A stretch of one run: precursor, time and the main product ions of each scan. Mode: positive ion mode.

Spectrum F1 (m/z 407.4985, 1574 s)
360.3729 <100>

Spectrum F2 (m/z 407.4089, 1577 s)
360.3719 <100> 361.4614 <25>

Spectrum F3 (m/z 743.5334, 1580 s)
161.1439 <17> 177.1544 <53> 221.2788 <50> 255.3166 <49> 265.2736 <65> 285.2709 <92> 309.2432 <67> 329.3286 <97> 330.3649 <16> 353.3511 <67> 397.4036 <35> 441.3955 <39> 479.5123 <20> 485.4316 <21> 503.4200 <14> 505.2134 <15> 523.4901 <15> 529.2463 <13> 547.5527 <100> 548.4694 <19> 611.3474 <24> 637.2807 <16> 655.6563 <69> 656.6776 <13> 699.6329 <73> 700.5328 <26> 723.6523 <25> 725.5432 <23>

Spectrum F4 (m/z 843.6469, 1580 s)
177.1422 <29> 221.1857 <37> 223.2536 <13> 265.1949 <46> 267.2454 <12> 309.3207 <38> 341.3555 <70> 342.4124 <13> 353.2507 <41> 385.2346 <100> 386.3873 <21> 397.2932 <36> 441.3003 <26> 485.2792 <16> 529.2885 <18> 535.3976 <13> 579.8454 <17> 591.3634 <81> 592.4373 <24> 623.5743 <17> 667.5962 <11> 711.6917 <17> 737.3686 <16> 755.5970 <47> 756.6957 <14> 799.6797 <56> 800.7520 <26> 825.5244 <10>

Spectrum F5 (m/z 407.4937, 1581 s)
360.3576 <100> 361.3830 <26> 362.4492 <3>

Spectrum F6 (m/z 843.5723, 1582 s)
177.1721 <44> 221.1679 <25> 265.2309 <55> 297.1863 <17> 309.1181 <64> 341.2236 <69> 353.1987 <51> 385.3740 <100> 386.3493 <14> 397.2925 <50> 441.1917 <30> 485.3010 <18> 529.3477 <16> 535.5516 <20> 561.2656 <10> 573.4421 <14> 580.5056 <10> 591.3695 <91> 592.4640 <9> 649.3817 <18> 667.5494 <13> 693.2703 <10> 711.5401 <19> 737.3469 <19> 755.6159 <63> 799.6962 <63> 800.5699 <22> 825.4567 <14>

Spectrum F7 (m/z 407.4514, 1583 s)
360.3282 <100> 361.3506 <27>

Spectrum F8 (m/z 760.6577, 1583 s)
285.2911 <4> 309.2642 <4> 329.2540 <4> 378.3942 <13> 406.4025 <20> 547.4138 <7> 617.6387 <11> 618.7307 <4> 741.6234 <3> 742.9904 <9> 743.6762 <100> 744.5754 <42> 745.6225 <4>

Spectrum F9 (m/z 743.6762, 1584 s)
177.1560 <45> 221.1771 <39> 265.1567 <46> 286.3265 <10> 309.1774 <39> 329.1838 <76> 330.3056 <12> 353.1933 <38> 371.4534 <9> 397.4445 <28> 435.4814 <15> 441.3364 <23> 459.3107 <15> 479.4381 <14> 485.2703 <11> 503.5019 <11> 523.4398 <17> 547.4920 <100> 548.3354 <15> 611.4730 <16> 637.4476 <10> 655.6030 <44> 681.4266 <11> 699.5539 <54> 700.4438 <11> 723.5004 <10> 724.5722 <11> 725.4383 <21>

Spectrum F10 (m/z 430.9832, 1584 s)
227.0583 <20> 295.0459 <22> 296.3536 <13> 362.8939 <100> 364.0545 <5> 383.3090 <4> 384.2988 <4> 412.1526 <10> 413.2563 <6> 422.3482 <8> 422.9977 <3>

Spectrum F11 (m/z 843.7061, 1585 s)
177.1947 <35> 221.2581 <43> 265.2830 <43> 283.2867 <12> 297.3176 <16> 309.2812 <63> 341.2412 <73> 353.2846 <45> 385.2305 <62> 386.2872 <20> 397.3447 <36> 441.3604 <33> 485.3536 <28> 491.5966 <16> 503.3873 <15> 529.2884 <20> 573.4434 <12> 579.5519 <19> 591.4377 <100> 592.4504 <17> 623.5624 <16> 711.5409 <18> 737.3564 <17> 755.5388 <52> 756.6159 <17> 799.5652 <52> 800.6219 <18> 825.5179 <18>

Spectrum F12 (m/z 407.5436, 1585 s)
360.4361 <100> 361.4098 <23> 362.3772 <4>

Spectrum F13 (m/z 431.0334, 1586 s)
226.9670 <20> 294.9288 <24> 296.1882 <14> 296.8571 <5> 362.8876 <100> 363.9972 <6> 412.2137 <10> 413.2738 <5>

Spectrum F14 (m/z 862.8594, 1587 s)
265.1506 <4> 309.3326 <4> 341.3533 <4> 353.2954 <4> 385.3045 <7> 591.5115 <4> 843.5960 <100> 844.6277 <46> 845.6359 <13>

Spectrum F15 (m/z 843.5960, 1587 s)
221.2183 <23> 265.2443 <45> 267.2505 <19> 309.3327 <40> 341.2896 <65> 342.3925 <12> 353.3156 <47> 385.3165 <100> 386.3353 <16> 397.3894 <32> 429.2583 <12> 441.4061 <36> 485.4724 <25> 503.3430 <19> 529.3674 <16> 535.4714 <12> 547.3774 <9> 579.4605 <19> 591.4360 <80> 592.4271 <23> 623.5469 <20> 649.4812 <15> 667.4212 <13> 711.5967 <21> 755.4302 <51> 756.7209 <10> 799.5419 <50> 800.5660 <19>

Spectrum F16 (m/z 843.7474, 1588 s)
177.2196 <21> 221.1646 <24> 223.2236 <11> 265.2193 <32> 309.2605 <36> 341.2859 <67> 342.4254 <13> 353.2897 <36> 385.2572 <66> 386.3384 <11> 397.3576 <28> 429.2466 <10> 441.2862 <32> 485.3838 <16> 491.5470 <15> 503.4782 <19> 529.2945 <19> 579.4835 <15> 591.3660 <100> 592.4794 <18> 623.6993 <12> 649.1428 <10> 667.7823 <12> 711.5800 <20> 755.6077 <45> 756.6384 <10> 799.6238 <45> 800.6779 <19>

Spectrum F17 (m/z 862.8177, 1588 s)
309.2055 <3> 341.3242 <4> 353.2439 <3> 385.3688 <5> 591.4339 <4> 843.6792 <100> 844.6616 <39> 845.6562 <13>

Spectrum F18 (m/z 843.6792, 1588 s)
177.1793 <24> 221.1636 <30> 265.1588 <33> 309.2007 <40> 341.2808 <63> 353.1970 <42> 385.2802 <100> 386.4253 <13> 397.2375 <31> 441.2834 <27> 485.3041 <14> 503.3342 <9> 529.2305 <14> 573.5128 <10> 579.6045 <8> 591.4382 <69> 592.4525 <9> 605.7171 <10> 623.5710 <19> 649.2932 <7> 667.4521 <9> 693.5654 <12> 711.5637 <18> 737.3741 <8> 755.5418 <45> 756.7763 <19> 799.6930 <43> 800.6513 <16>

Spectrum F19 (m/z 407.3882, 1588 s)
360.3748 <100> 361.4273 <24>

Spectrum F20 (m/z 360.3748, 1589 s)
222.9074 <28> 316.0092 <68> 318.9202 <100>

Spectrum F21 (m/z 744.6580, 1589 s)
406.3928 <15> 603.6425 <100> 604.7208 <40> 729.7694 <6>

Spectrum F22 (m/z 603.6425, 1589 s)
121.1235 <9> 123.1537 <9> 151.1681 <15> 153.1634 <5> 173.1474 <8> 177.2156 <17> 189.0423 <6> 191.2297 <5> 209.1576 <13> 234.2955 <6> 237.2942 <9> 251.2463 <64> 252.2932 <9> 265.3102 <49> 279.2978 <100> 303.3622 <5> 307.3646 <19> 309.1584 <7> 317.2847 <6> 321.3847 <32> 335.3857 <94> 337.3782 <6> 511.6047 <13> 512.6055 <7> 529.5369 <31> 530.5947 <28> 547.6350 <13> 548.6757 <5>

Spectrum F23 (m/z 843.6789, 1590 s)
177.2160 <28> 221.1807 <32> 265.2689 <53> 309.2372 <58> 311.3401 <11> 341.3472 <59> 353.2081 <61> 385.2479 <100> 386.4609 <14> 397.2255 <44> 429.2487 <17> 441.3076 <43> 485.2104 <25> 503.4351 <15> 517.3089 <8> 529.3840 <22> 535.4185 <19> 579.4921 <13> 591.4810 <57> 592.5134 <20> 623.6804 <16> 667.7021 <17> 711.5253 <14> 737.4357 <9> 755.7272 <55> 799.5784 <66> 800.6656 <26> 825.4787 <10>

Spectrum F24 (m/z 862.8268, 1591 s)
265.1225 <4> 309.2112 <4> 341.3099 <4> 353.2479 <3> 385.3138 <5> 397.2822 <3> 591.4408 <4> 843.6726 <100> 844.5934 <44> 845.6004 <14>

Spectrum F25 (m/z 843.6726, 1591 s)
177.2219 <27> 221.2710 <21> 265.1916 <38> 267.3199 <10> 309.2722 <36> 341.2860 <72> 342.3846 <13> 353.2861 <44> 385.2416 <82> 397.3191 <39> 441.2960 <29> 485.2773 <28> 503.4165 <10> 529.3223 <13> 547.6218 <11> 561.2706 <13> 573.2596 <13> 579.7072 <16> 591.5433 <100> 592.4933 <13> 623.6570 <15> 711.6569 <24> 737.4543 <10> 755.6848 <38> 756.7488 <16> 799.6792 <60> 800.6987 <21> 825.5180 <11>

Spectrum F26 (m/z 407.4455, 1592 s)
360.4015 <100> 361.4377 <23>

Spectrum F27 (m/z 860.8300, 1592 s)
265.1917 <4> 309.2369 <5> 341.3716 <5> 353.2130 <4> 385.3218 <6> 397.3123 <3> 591.3436 <7> 841.7160 <7> 843.0418 <11> 843.6721 <100> 844.6192 <51> 845.7155 <3>

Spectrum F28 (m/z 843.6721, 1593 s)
177.1698 <23> 221.2040 <38> 265.1844 <62> 267.1911 <15> 297.3481 <21> 309.2041 <60> 310.2600 <14> 311.3566 <12> 341.3400 <83> 353.3254 <40> 385.4580 <81> 386.4641 <24> 397.3661 <44> 441.3577 <31> 485.4531 <17> 529.4730 <15> 536.6171 <13> 591.5234 <100> 592.5339 <24> 623.5980 <18> 667.6880 <14> 711.6408 <19> 737.3476 <22> 755.5832 <52> 756.6761 <13> 799.6098 <54> 800.6523 <15> 825.4815 <12>

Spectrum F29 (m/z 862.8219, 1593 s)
265.2131 <4> 309.1876 <4> 341.2846 <4> 385.3049 <5> 591.4556 <4> 843.6341 <100> 844.6439 <43> 845.6981 <12>

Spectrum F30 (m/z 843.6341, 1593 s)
177.0939 <41> 221.0842 <32> 265.1781 <42> 267.3285 <13> 297.3535 <12> 309.2405 <61> 310.2801 <12> 341.3918 <84> 342.3910 <16> 353.3236 <52> 385.2681 <100> 397.2690 <37> 441.3311 <31> 485.3726 <31> 529.3352 <20> 535.4134 <15> 573.3702 <14> 591.3523 <95> 592.4289 <22> 623.4586 <15> 649.3791 <13> 667.6653 <15> 711.5443 <20> 755.5062 <56> 756.5300 <16> 781.4573 <13> 799.7160 <50> 800.5701 <20>

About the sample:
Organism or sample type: Halococcoides cellulosivorans
MS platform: LTQ XL
Setting: hypersaline lake isolate
Material: archaeal biomass lipid extract
Dataset: Lipidome of archaea From Hypersaline Lakes2
